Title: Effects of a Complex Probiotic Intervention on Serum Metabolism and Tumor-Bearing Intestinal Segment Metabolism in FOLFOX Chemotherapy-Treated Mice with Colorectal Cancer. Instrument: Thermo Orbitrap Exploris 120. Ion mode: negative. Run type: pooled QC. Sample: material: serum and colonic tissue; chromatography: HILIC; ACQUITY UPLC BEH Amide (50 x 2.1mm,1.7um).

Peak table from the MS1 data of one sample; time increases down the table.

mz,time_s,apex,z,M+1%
407.200,81,4.9e5,-,-
112.895,81,4.7e5,-,-
75.008,81,4.6e5,-,-
370.230,81,4.0e5,-,-
267.072,81,3.8e5,-,-
377.256,81,3.8e5,-,-
818.538,81,3.7e5,-,-
163.840,81,3.7e5,-,-
165.837,81,3.4e5,-,-
479.276,81,3.3e5,-,-
746.510,81,3.1e5,-,-
324.038,81,2.7e5,-,-
218.081,81,2.7e5,-,-
155.911,81,2.6e5,-,-
146.866,81,2.5e5,-,-
606.294,81,2.4e5,-,-
309.206,81,2.3e5,-,-
748.526,81,2.3e5,-,-
656.368,81,2.0e5,-,-
766.540,81,1.8e5,-,-
164.839,81,1.7e5,-,-
441.239,81,1.6e5,-,-
413.162,81,1.6e5,-,-
167.834,81,1.5e5,-,-
768.528,81,1.5e5,-,-
350.149,81,1.4e5,-,-
189.003,82,9.1e5,-,-
288.921,82,6.7e5,-,-
286.924,82,6.5e5,-,-
304.895,82,6.4e5,-,-
586.230,82,5.9e5,1,25
302.898,82,5.6e5,-,-
182.929,82,5.0e5,-,-
154.036,82,5.0e5,-,-
226.984,82,4.8e5,-,-
199.037,82,4.5e5,-,-
602.203,82,4.3e5,-,-
315.002,82,4.3e5,-,-
276.028,82,4.3e5,-,-
183.015,82,4.2e5,-,-
820.559,82,4.2e5,-,-
664.309,82,4.0e5,-,-
161.009,82,3.8e5,-,-
819.548,82,3.7e5,-,-
300.073,82,3.6e5,-,-
821.564,82,3.6e5,-,-
413.055,82,3.3e5,-,-
160.040,82,3.3e5,-,-
367.044,82,2.9e5,-,-
98.020,82,2.8e5,-,-
329.084,82,2.8e5,-,-
507.290,82,2.7e5,-,-
258.991,82,2.4e5,-,-
211.108,82,2.3e5,-,-
248.034,82,2.3e5,-,-
184.926,82,2.2e5,-,-
171.888,82,2.2e5,-,-
152.883,82,2.1e5,-,-
96.969,82,2.0e5,-,-
168.857,82,1.9e5,-,-
138.970,82,1.8e5,-,-
272.033,82,1.7e5,-,-
153.981,82,1.6e5,-,-
257.067,82,1.6e5,-,-
225.997,82,1.4e5,-,-
137.035,82,6.4e5,-,-
418.225,82,5.9e5,-,-
416.227,82,5.7e5,-,-
166.013,82,4.2e5,-,-
432.222,82,4.2e5,-,-
132.900,82,3.4e5,-,-
497.286,82,2.9e5,-,-
610.229,82,2.8e5,-,-
137.891,82,2.4e5,-,-
234.956,82,1.7e5,-,-
226.026,82,1.5e5,-,-
166.860,82,1.5e5,-,-
847.577,82,1.4e5,-,-
615.266,82,1.4e5,-,-
137.024,83,1.4e6,-,-
253.092,83,1.3e6,-,-
112.985,83,8.6e5,-,-
135.970,83,5.9e5,-,-
578.244,83,5.2e5,1,31
591.266,83,4.2e5,-,-
722.510,83,3.3e5,1,49
84.009,83,3.0e5,-,-
118.969,83,2.2e5,-,-
238.010,83,1.7e5,-,-
226.976,83,1.5e5,-,-
762.506,83,1.4e5,-,-
588.215,84,1.5e6,1,32
79.957,84,1.1e6,-,-
599.260,84,8.8e5,1,32
615.234,84,7.1e5,1,27
206.081,84,6.9e5,-,-
517.281,84,6.8e5,1,27
156.004,84,3.8e5,-,-
82.954,84,1.7e5,-,-
592.224,84,1.7e5,-,-
616.201,84,1.6e5,-,-
720.297,84,1.5e5,-,-
173.885,84,1.5e5,-,-
600.226,84,1.4e5,-,-
471.240,84,1.2e6,1,30
328.096,84,5.5e5,1,33
116.972,84,5.3e5,-,-
114.019,84,5.0e5,-,-
295.608,84,3.6e5,-,-
189.112,84,3.1e5,-,-
287.054,84,2.9e5,-,-
843.548,84,2.2e5,-,-
156.066,84,1.6e5,-,-
176.980,84,1.6e5,-,-
747.514,84,1.5e5,-,-
871.579,84,1.4e5,-,-
251.078,85,1.3e6,1,11
115.003,85,5.4e5,-,-
570.225,85,4.1e5,-,-
586.199,85,3.7e5,-,-
613.249,85,2.9e5,-,-
629.223,85,2.4e5,-,-
230.023,85,1.5e5,-,-
506.287,86,1.2e6,-,-
551.267,86,3.4e5,-,-
112.014,86,1.8e5,-,-
207.953,86,1.5e5,-,-
241.046,86,1.4e5,-,-
137.917,86,2.9e5,-,-
261.133,86,2.3e5,-,-
153.868,86,2.1e5,-,-
217.034,86,1.5e5,-,-
225.007,86,1.5e5,-,-
210.949,86,1.4e5,-,-
393.194,86,1.4e5,-,-
165.019,87,9.3e5,-,-
121.029,87,3.8e5,-,-
686.315,87,3.6e5,-,-
99.021,87,1.8e5,-,-
132.946,87,1.6e5,-,-
164.021,88,9.6e5,-,-
259.042,88,7.4e5,-,-
283.059,88,1.8e5,-,-
210.043,88,1.6e5,-,-
266.994,88,1.6e6,1,10
190.035,88,1.1e6,-,-
282.967,88,9.6e5,-,-
135.920,88,8.2e5,-,-
97.004,88,7.5e5,-,-
220.031,88,7.4e5,-,-
121.944,88,6.9e5,-,-
195.010,88,6.6e5,-,-
510.251,88,4.6e5,-,-
339.057,88,4.2e5,-,-
188.035,88,4.1e5,-,-
158.033,88,3.0e5,-,-
340.926,88,2.1e5,-,-
367.944,88,2.1e5,-,-
216.992,88,1.6e5,-,-
315.056,88,1.6e5,-,-
400.989,88,1.4e5,-,-
237.054,89,1.5e6,-,-
287.611,89,1.0e6,2,32
114.030,89,7.4e5,-,-
94.980,89,6.7e5,-,-
129.055,89,5.4e5,-,-
504.271,89,4.3e5,1,23
325.183,89,4.1e5,-,-
357.997,89,3.7e5,-,-
214.995,89,3.5e5,-,-
373.970,89,3.0e5,-,-
117.928,89,2.7e5,-,-
140.010,89,2.4e5,-,-
239.039,89,2.0e5,-,-
498.289,89,1.9e5,-,-
385.016,89,1.8e5,-,-
230.968,89,1.7e5,-,-
206.020,89,1.5e5,-,-
359.993,89,1.5e5,-,-
345.963,89,1.4e5,-,-
119.946,89,1.9e6,-,-
144.030,89,6.2e5,-,-
480.272,89,2.5e5,-,-
197.012,89,2.1e5,-,-
816.575,89,1.8e5,-,-
112.015,89,1.8e5,-,-
209.948,90,1.1e6,-,-
181.050,90,8.6e5,-,-
192.066,90,5.6e5,-,-
315.123,90,3.9e5,-,-
322.116,90,3.4e5,2,41
174.022,90,2.8e5,-,-
164.057,90,2.3e5,-,-
193.071,90,2.0e5,-,-
211.946,90,2.0e5,-,-
198.907,90,1.5e5,-,-
163.040,90,1.5e5,-,-
301.129,90,1.5e5,-,-
478.256,90,1.4e5,-,-
162.939,91,5.4e5,-,-
